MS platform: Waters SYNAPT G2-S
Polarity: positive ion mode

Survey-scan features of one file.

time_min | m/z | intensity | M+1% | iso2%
21.92 | 519.135 | 6.4e2 | - | -
21.92 | 838.781 | 5.8e2 | - | -
21.92 | 389.251 | 5.5e2 | - | -
21.92 | 680.478 | 4.1e2 | - | -
21.92 | 658.505 | 3.8e2 | - | -
21.92 | 228.102 | 3.6e2 | - | -
21.98 | 782.719 | 5.2e2 | - | -
21.98 | 381.250 | 4.2e2 | - | -
21.98 | 215.125 | 3.7e2 | - | -
22.04 | 814.624 | 5.5e2 | - | -
22.04 | 821.736 | 5.4e2 | - | -
22.04 | 731.132 | 5.0e2 | - | -
22.04 | 539.161 | 4.9e2 | - | -
22.04 | 358.068 | 4.5e2 | - | -
22.04 | 815.641 | 4.5e2 | - | -
22.12 | 605.397 | 7.4e2 | - | -
22.12 | 305.152 | 5.6e2 | - | -
22.12 | 635.408 | 4.1e2 | - | -
22.12 | 320.291 | 3.2e2 | - | -
22.18 | 540.445 | 4.4e2 | - | -
22.18 | 154.123 | 4.0e2 | - | -
22.18 | 693.446 | 3.8e2 | - | -
22.26 | 324.231 | 5.8e2 | - | -
22.26 | 371.325 | 4.7e2 | - | -
22.26 | 225.159 | 4.4e2 | - | -
22.26 | 297.216 | 4.2e2 | - | -
22.31 | 170.129 | 5.5e2 | - | -
22.31 | 299.161 | 5.2e2 | - | -
22.31 | 369.426 | 5.2e2 | - | -
22.31 | 285.289 | 4.1e2 | - | -
22.39 | 679.437 | 5.4e2 | - | -
22.39 | 740.460 | 5.1e2 | - | -
22.39 | 210.172 | 4.7e2 | - | -
22.39 | 319.114 | 4.7e2 | - | -
22.39 | 546.397 | 4.4e2 | - | -
22.39 | 170.118 | 4.2e2 | - | -
22.39 | 825.775 | 3.8e2 | - | -
22.39 | 238.178 | 3.6e2 | - | -
22.39 | 184.170 | 3.3e2 | - | -
22.39 | 751.563 | 2.8e2 | - | -
